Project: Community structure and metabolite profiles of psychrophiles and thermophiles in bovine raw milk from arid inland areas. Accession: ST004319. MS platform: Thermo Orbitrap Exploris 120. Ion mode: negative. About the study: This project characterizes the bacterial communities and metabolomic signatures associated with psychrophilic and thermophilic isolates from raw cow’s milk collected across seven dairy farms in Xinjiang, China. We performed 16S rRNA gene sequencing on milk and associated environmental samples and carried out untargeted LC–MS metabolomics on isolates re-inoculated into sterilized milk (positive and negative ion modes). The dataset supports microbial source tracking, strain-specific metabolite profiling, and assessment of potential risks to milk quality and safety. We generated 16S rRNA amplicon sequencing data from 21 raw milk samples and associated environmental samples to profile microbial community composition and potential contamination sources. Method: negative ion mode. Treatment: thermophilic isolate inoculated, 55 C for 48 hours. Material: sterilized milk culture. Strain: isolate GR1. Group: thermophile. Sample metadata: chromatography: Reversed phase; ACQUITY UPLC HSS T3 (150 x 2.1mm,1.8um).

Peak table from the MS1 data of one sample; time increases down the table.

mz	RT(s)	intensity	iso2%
270.2162	386	6.9e4	-
563.0669	386	6.6e4	-
544.2810	386	4.6e4	-
439.6482	386	1.3e5	-
501.0714	386	1.2e5	-
765.1447	386	7.3e4	-
156.9781	386	6.8e4	-
927.6863	386	6.3e4	-
533.2291	386	6.3e4	-
101.9122	386	6.1e4	-
717.1615	386	5.4e4	-
546.3313	386	5.4e4	-
781.4442	386	5.3e4	-
764.1500	386	5.2e4	-
153.8689	387	1.5e5	-
934.1869	387	1.4e5	-
841.1799	387	9.8e4	-
349.2421	387	7.1e4	-
560.3389	387	6.0e4	-
675.1128	387	5.9e4	-
639.2857	387	5.8e4	-
634.3163	387	5.8e4	-
111.0203	387	5.4e4	-
182.9890	387	5.2e4	-
405.2680	387	3.9e4	-
952.7393	387	5.5e4	-
626.3937	387	1.2e5	-
371.0667	387	1.2e5	-
797.0905	387	8.7e4	-
648.3178	387	7.2e4	-
855.5981	387	6.4e4	-
297.2078	387	6.2e4	-
726.5047	387	1.1e5	-
701.4829	387	7.9e4	-
696.4731	387	7.5e4	-
412.2505	388	1.8e5	-
282.2526	388	1.1e5	-
463.0965	388	9.6e4	-
601.0197	388	8.1e4	-
457.1670	388	6.2e4	-
424.1847	388	5.8e4	-
489.2540	388	5.7e4	-
303.2337	388	5.4e4	-
165.0197	388	5.1e4	-
769.1151	388	4.7e4	-
707.1507	388	9.5e4	-
649.0230	388	7.7e4	-
421.0488	388	6.9e4	-
572.3396	388	5.1e4	-
161.9140	388	1.4e5	-
801.4099	388	1.3e5	-
599.0220	388	1.2e5	-
540.8919	388	9.5e4	-
753.3713	388	7.3e4	-
675.4950	388	7.0e4	-
794.5493	388	6.8e4	-
138.8904	388	6.5e4	-
829.1590	388	6.3e4	-
961.6132	388	6.0e4	-
655.4233	389	1.5e5	-
420.0518	389	8.5e4	-
649.1437	389	7.2e4	-
828.1645	389	6.5e4	-
537.3486	389	5.0e4	-
676.1104	389	4.8e4	-
155.8660	389	1.1e5	-
674.1122	389	9.5e4	-
905.1934	389	9.4e4	-
393.2680	389	6.6e4	-
779.1436	389	6.5e4	-
801.5524	389	6.1e4	-
527.3394	389	1.6e5	-
447.0844	389	1.5e5	-
806.1627	389	1.4e5	-
710.5175	389	1.3e5	-
861.1018	389	1.1e5	-
415.3225	389	1.1e5	-
713.1594	389	1.0e5	-
899.5561	389	8.5e4	-
329.1097	389	7.4e4	-
583.1437	389	7.0e4	-
441.1928	389	5.1e4	-
714.1301	389	4.8e4	-
589.1241	389	1.5e5	-
100.2464	389	8.7e4	-
355.2281	389	7.9e4	-
648.4705	389	7.9e4	-
717.0831	389	7.1e4	-
515.0862	389	6.3e4	-
381.2080	389	5.0e4	-
379.2354	389	4.7e4	-
743.5464	390	8.1e4	-
487.3439	390	8.1e4	-
256.0734	390	5.1e4	-
403.1294	390	4.4e4	-
453.2898	390	2.2e5	-
239.1294	390	6.8e4	-
738.5089	390	6.6e4	-
561.3053	390	1.6e5	-
625.4125	390	9.1e4	-
